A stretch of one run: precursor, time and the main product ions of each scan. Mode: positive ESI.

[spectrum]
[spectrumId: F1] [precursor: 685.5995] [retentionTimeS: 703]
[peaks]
[440.3125, 1]
[441.3147, 1]
[475.4065, 1]
[496.3872, 3]
[497.3873, 2]
[498.3923, 1]
[552.4700, 1]
[664.6134, 1]
[665.6155, 3]
[685.5994, 100]

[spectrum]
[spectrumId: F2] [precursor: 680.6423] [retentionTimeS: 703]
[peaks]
[439.3075, 42]
[440.3102, 15]
[495.3833, 100]
[496.3866, 37]
[551.4589, 34]
[552.4632, 11]
[607.5355, 13]
[663.6103, 79]
[664.6144, 44]
[665.6207, 11]

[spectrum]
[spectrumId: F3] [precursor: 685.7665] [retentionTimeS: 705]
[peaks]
[384.3264, 1]
[440.4199, 2]
[441.4181, 1]
[496.5096, 2]
[497.5132, 2]
[552.5892, 1]
[664.7747, 1]
[665.7792, 3]
[666.7852, 1]
[685.7660, 100]

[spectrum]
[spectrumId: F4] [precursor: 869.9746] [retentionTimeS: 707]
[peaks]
[151.1614, 7]
[460.4460, 10]
[514.4182, 6]
[515.4827, 5]
[532.4854, 8]
[591.5435, 100]
[592.5474, 46]
[866.1047, 5]
[868.0529, 10]
[869.9721, 65]

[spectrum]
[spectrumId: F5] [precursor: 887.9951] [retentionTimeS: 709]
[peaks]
[531.4935, 28]
[549.5114, 16]
[559.5005, 30]
[591.5452, 100]
[592.5471, 45]
[593.5559, 11]
[608.5554, 14]
[609.5626, 42]
[610.5670, 15]
[887.9956, 75]

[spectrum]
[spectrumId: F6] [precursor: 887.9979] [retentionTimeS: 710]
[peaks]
[531.4941, 29]
[532.4985, 13]
[549.5135, 19]
[559.5032, 20]
[591.5457, 100]
[592.5485, 49]
[608.5560, 15]
[609.5654, 46]
[610.5670, 16]
[887.9970, 94]

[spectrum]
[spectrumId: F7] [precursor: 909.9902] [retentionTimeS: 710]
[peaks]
[537.4843, 60]
[538.4893, 25]
[555.5052, 81]
[582.5010, 30]
[587.5472, 25]
[613.5364, 34]
[631.5573, 68]
[632.5586, 28]
[906.0086, 23]
[909.9890, 100]

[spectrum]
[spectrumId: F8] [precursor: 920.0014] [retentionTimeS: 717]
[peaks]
[477.4931, 17]
[491.4798, 13]
[506.5103, 16]
[518.4798, 11]
[535.4962, 10]
[563.5360, 19]
[578.5668, 19]
[604.5578, 10]
[622.5771, 10]
[920.0014, 100]

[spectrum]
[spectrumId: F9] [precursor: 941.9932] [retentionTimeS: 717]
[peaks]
[514.4861, 20]
[540.4704, 17]
[553.4844, 18]
[558.4892, 52]
[571.5003, 16]
[572.5032, 16]
[585.5256, 41]
[643.5632, 20]
[673.5936, 16]
[941.9935, 100]

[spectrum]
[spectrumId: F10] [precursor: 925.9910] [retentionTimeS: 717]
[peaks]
[519.4850, 22]
[536.5267, 20]
[537.4987, 20]
[564.5394, 32]
[565.5423, 20]
[580.5661, 20]
[921.0110, 26]
[922.0061, 100]
[923.0092, 44]
[925.9930, 25]

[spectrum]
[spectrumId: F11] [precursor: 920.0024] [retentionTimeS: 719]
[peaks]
[477.4927, 12]
[491.4802, 10]
[506.5103, 13]
[518.4808, 12]
[535.4937, 8]
[563.5354, 18]
[564.5408, 8]
[578.5662, 16]
[579.5721, 8]
[920.0029, 100]

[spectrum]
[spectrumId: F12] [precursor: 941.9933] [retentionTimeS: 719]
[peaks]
[514.4804, 16]
[557.4790, 21]
[558.4940, 46]
[559.4889, 16]
[571.5073, 24]
[585.5266, 35]
[627.5584, 18]
[643.5628, 25]
[673.5889, 16]
[941.9926, 100]

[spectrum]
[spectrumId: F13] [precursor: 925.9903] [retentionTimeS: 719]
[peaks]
[507.5132, 17]
[520.5272, 13]
[564.5350, 19]
[565.5416, 14]
[579.5653, 14]
[580.5725, 14]
[921.0085, 29]
[922.0065, 100]
[923.0113, 41]
[925.9854, 19]

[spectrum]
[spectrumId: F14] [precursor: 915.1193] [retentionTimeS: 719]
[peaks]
[477.4907, 27]
[503.4904, 33]
[518.4783, 49]
[519.5262, 26]
[551.5316, 100]
[552.5362, 79]
[563.5338, 49]
[578.5658, 52]
[622.5780, 28]
[651.5995, 32]

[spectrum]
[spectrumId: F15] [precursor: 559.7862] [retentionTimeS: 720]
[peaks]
[515.5641, 7]
[559.7880, 100]

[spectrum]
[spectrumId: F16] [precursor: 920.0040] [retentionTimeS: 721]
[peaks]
[518.4792, 20]
[536.4985, 21]
[551.5300, 100]
[552.5369, 56]
[563.5356, 22]
[578.5669, 20]
[622.5815, 21]
[639.5925, 18]
[918.0210, 48]
[920.0049, 74]

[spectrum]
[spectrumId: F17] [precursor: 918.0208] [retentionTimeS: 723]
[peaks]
[551.5303, 100]
[552.5363, 60]
[553.5384, 15]
[563.5345, 8]
[591.5422, 9]
[607.5447, 8]
[639.5895, 16]
[640.5930, 7]
[830.9720, 8]
[918.0207, 58]

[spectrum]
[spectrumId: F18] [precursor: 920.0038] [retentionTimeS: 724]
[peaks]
[531.4936, 17]
[551.5300, 65]
[552.5359, 44]
[591.5444, 100]
[592.5476, 35]
[639.5864, 13]
[659.6025, 16]
[677.6230, 14]
[918.0205, 39]
[920.0032, 72]

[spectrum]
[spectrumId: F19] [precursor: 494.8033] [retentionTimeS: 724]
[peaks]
[173.2163, 5]
[479.0705, 5]
[494.8035, 100]

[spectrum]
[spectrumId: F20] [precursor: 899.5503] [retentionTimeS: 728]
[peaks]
[492.4875, 11]
[519.4887, 32]
[520.4965, 87]
[548.5421, 13]
[575.5411, 15]
[593.5612, 14]
[606.5745, 100]
[607.5782, 10]
[885.9761, 16]
[886.9867, 26]

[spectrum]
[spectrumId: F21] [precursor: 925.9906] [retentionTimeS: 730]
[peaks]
[527.4574, 31]
[528.4598, 14]
[539.4945, 15]
[542.4907, 39]
[543.4954, 17]
[555.5079, 22]
[597.5347, 15]
[598.5338, 14]
[628.5640, 17]
[925.9922, 100]

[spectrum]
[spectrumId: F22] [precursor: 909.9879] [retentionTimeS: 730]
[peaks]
[461.4533, 22]
[520.4949, 22]
[521.4967, 52]
[522.5040, 21]
[631.5560, 34]
[632.5597, 20]
[905.0039, 23]
[906.0057, 100]
[907.0112, 39]
[909.9911, 41]

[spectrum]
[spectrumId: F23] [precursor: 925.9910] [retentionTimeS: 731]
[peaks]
[362.3366, 14]
[527.4584, 19]
[541.4804, 13]
[542.4869, 19]
[592.5418, 15]
[627.5541, 20]
[684.6078, 13]
[922.0044, 17]
[922.4653, 12]
[925.9892, 100]

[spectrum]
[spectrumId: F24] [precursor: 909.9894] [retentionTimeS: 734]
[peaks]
[517.5007, 23]
[576.5466, 56]
[577.5479, 39]
[631.5535, 24]
[662.6236, 43]
[663.6269, 67]
[664.6277, 24]
[905.0021, 29]
[906.0049, 100]
[907.0121, 47]

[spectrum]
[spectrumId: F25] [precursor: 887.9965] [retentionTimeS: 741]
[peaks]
[515.4922, 3]
[549.5150, 7]
[591.5453, 12]
[592.5496, 5]
[593.5583, 3]
[608.5516, 6]
[609.5640, 14]
[610.5670, 6]
[827.9471, 5]
[887.9979, 100]

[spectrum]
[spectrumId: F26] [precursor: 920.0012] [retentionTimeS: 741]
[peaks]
[503.4807, 19]
[551.5276, 27]
[552.5355, 25]
[561.5131, 20]
[591.5427, 67]
[592.5508, 28]
[621.5694, 34]
[639.5916, 22]
[918.0142, 41]
[920.0046, 100]

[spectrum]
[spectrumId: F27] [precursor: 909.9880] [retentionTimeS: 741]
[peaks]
[461.4521, 24]
[521.5018, 23]
[522.5029, 22]
[555.5016, 18]
[607.5777, 25]
[663.6281, 19]
[905.0005, 27]
[906.0045, 100]
[907.0079, 40]
[909.9899, 38]

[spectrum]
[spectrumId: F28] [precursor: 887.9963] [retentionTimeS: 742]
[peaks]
[531.4941, 5]
[549.5137, 9]
[591.5446, 13]
[592.5463, 7]
[593.5268, 6]
[608.5552, 7]
[609.5643, 24]
[610.5640, 8]
[885.9777, 8]
[887.9962, 100]

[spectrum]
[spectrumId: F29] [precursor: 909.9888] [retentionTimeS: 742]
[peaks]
[460.4437, 26]
[521.4944, 47]
[555.5018, 39]
[577.5453, 28]
[607.5836, 27]
[608.5837, 38]
[631.5511, 37]
[906.0062, 100]
[907.0095, 40]
[909.9885, 54]

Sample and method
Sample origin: Alcyonacea (coral)
Mass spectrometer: maXis 4G
Preparation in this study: Extracts analysed on a maXis 4G Q-TOF mass spectrometer.
Method: maXis 4G, LC-MS/MS
Material: coral extract
Project: SIO coral
MassIVE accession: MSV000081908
